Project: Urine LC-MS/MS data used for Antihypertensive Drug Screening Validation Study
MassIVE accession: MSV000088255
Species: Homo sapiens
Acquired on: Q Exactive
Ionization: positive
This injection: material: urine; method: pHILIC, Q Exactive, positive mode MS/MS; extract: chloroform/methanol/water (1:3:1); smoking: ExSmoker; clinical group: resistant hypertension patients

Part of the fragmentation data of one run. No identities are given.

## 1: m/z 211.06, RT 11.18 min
211.0565 : 999 / 98.9839 : 222 / 140.1263 : 116 / 139.1233 : 36 / 80.0450 : 25 / 58.9861 : 22

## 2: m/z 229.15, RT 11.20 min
70.0655 : 999 / 132.0650 : 124 / 229.1526 : 113

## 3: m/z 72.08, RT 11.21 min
72.0810 : 999 / 55.0547 : 198 / 57.0574 : 117 / 56.0497 : 12

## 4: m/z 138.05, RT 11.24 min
94.0649 : 999 / 110.0597 : 881 / 119.9879 : 174

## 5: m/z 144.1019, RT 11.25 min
58.0653 : 999 / 144.1013 : 908 / 59.0732 : 347 / 72.0806 : 94

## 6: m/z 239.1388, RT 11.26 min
84.0810 : 999 / 110.0596 : 432 / 239.1375 : 401 / 130.0867 : 320 / 56.0498 : 73 / 193.1350 : 65 / 194.0855 : 62 / 67.0544 : 55

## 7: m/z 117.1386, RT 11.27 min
100.1125 : 999 / 72.0811 : 466 / 58.0656 : 455 / 73.0839 : 247 / 74.0964 : 105 / 100.0754 : 89 / 55.0543 : 76 / 72.0445 : 72 / 69.0335 : 70 / 117.1387 : 61 / 114.0865 : 53 / 71.0685 : 50

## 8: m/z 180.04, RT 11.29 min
56.9652 : 999 / 116.0023 : 142 / 138.0661 : 112 / 97.9911 : 63 / 105.0335 : 45 / 56.0498 : 44

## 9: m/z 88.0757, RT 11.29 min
88.0753 : 999 / 70.0650 : 844 / 71.0492 : 71

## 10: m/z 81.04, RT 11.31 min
54.0343 : 999 / 53.9978 : 284

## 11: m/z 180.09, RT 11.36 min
56.9652 : 999 / 180.0890 : 247 / 116.0022 : 148 / 97.9912 : 91 / 134.0121 : 53 / 138.0663 : 49

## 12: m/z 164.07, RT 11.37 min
100.0241 : 999 / 118.0347 : 697 / 123.0403 : 148 / 147.0481 : 98 / 82.0138 : 88 / 141.0512 : 85 / 119.0165 : 80

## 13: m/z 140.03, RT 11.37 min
112.0396 : 999 / 58.0655 : 50 / 94.0286 : 48

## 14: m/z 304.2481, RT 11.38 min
111.1164 : 999 / 69.0700 : 674 / 199.1686 : 127 / 55.0544 : 98 / 53.0024 : 56

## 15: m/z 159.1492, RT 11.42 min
72.0809 : 999 / 116.1066 : 352 / 159.1495 : 347 / 98.0966 : 293 / 70.0654 : 210 / 86.0838 : 156 / 83.0492 : 144 / 100.0763 : 135 / 115.1233 : 128 / 142.1235 : 68 / 55.0546 : 61

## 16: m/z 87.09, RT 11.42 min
70.0650 : 999 / 87.0918 : 201 / 53.0389 : 122

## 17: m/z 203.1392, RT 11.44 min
84.0811 : 999 / 203.1380 : 779 / 98.0962 : 586 / 143.1185 : 244 / 130.0868 : 161 / 70.0651 : 119 / 161.1279 : 115 / 67.0545 : 63 / 56.0497 : 46 / 85.0642 : 44

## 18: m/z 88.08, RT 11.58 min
70.0649 : 999 / 71.0491 : 41 / 60.0809 : 41

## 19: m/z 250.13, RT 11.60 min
232.1196 : 999 / 81.0336 : 248 / 160.9669 : 226 / 87.0441 : 160 / 98.0601 : 153 / 184.0967 : 50 / 196.0988 : 49 / 214.1082 : 43 / 202.0768 : 42 / 83.0492 : 42

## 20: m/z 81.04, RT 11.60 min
54.0343 : 999 / 53.9977 : 394

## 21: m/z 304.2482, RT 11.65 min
111.1164 : 999 / 69.0700 : 822 / 55.0547 : 115 / 199.1682 : 103 / 53.0024 : 53

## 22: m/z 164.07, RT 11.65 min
100.0240 : 999 / 118.0346 : 653 / 123.0402 : 205 / 141.0512 : 108 / 82.0138 : 64

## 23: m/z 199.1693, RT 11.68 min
69.0701 : 999 / 111.1165 : 620 / 55.0544 : 170 / 53.0026 : 71 / 181.0710 : 51

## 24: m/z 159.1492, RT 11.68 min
72.0810 : 999 / 98.0968 : 361 / 159.1499 : 359 / 116.1067 : 276 / 70.0649 : 166 / 55.0546 : 164 / 83.0492 : 157 / 115.1233 : 89 / 86.0838 : 86 / 100.0754 : 64 / 113.0715 : 47 / 142.1235 : 46

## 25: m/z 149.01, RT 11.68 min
125.9975 : 999 / 62.9293 : 390 / 103.0127 : 247 / 121.9667 : 65 / 73.0649 : 62 / 59.0493 : 43

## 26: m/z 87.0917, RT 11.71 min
70.0650 : 999 / 87.0918 : 205 / 53.0390 : 158 / 58.0655 : 85

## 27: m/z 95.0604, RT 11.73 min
53.9978 : 999 / 95.0602 : 741 / 54.0343 : 495 / 68.0496 : 156

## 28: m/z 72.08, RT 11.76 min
72.0810 : 999 / 55.0547 : 200 / 57.0578 : 122 / 56.0497 : 13

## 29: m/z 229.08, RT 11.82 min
70.0655 : 999 / 132.0652 : 132

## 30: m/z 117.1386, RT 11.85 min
100.1124 : 999 / 72.0811 : 431 / 58.0652 : 388 / 55.0543 : 184 / 73.0839 : 94 / 100.0754 : 89 / 117.1387 : 84

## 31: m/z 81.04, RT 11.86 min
54.0343 : 999 / 53.9977 : 369

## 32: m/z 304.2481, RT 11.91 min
111.1164 : 999 / 69.0700 : 807 / 55.0544 : 123 / 199.1686 : 121 / 53.0024 : 55

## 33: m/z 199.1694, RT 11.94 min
69.0701 : 999 / 111.1165 : 729 / 55.0544 : 172 / 53.0023 : 94

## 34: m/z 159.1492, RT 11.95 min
72.0810 : 999 / 159.1497 : 310 / 116.1067 : 228 / 98.0961 : 219 / 83.0492 : 216 / 70.0649 : 183 / 86.0839 : 159 / 100.0754 : 149 / 115.1233 : 90 / 55.0547 : 73 / 142.1235 : 72

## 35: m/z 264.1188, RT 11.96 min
132.0767 : 999 / 264.1200 : 551 / 90.0548 : 405

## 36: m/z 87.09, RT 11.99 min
70.0650 : 999 / 87.0919 : 187 / 53.0390 : 131 / 58.0655 : 61

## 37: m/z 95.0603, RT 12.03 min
53.9977 : 999 / 54.0342 : 683 / 95.0600 : 653 / 68.0496 : 149

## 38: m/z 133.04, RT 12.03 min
91.0584 : 999 / 90.0548 : 548 / 133.0436 : 239 / 88.0214 : 128 / 73.0106 : 101 / 91.0214 : 60 / 109.9481 : 59 / 64.9274 : 58 / 88.0589 : 53 / 87.0634 : 50 / 115.0694 : 40

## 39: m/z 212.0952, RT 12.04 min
212.0959 : 999 / 58.0652 : 129 / 123.0108 : 113 / 72.0805 : 109 / 90.0914 : 72 / 168.0681 : 42 / 88.0754 : 30 / 59.0493 : 22 / 53.0023 : 18 / 70.0649 : 16

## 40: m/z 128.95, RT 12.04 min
83.0607 : 999 / 56.0498 : 107
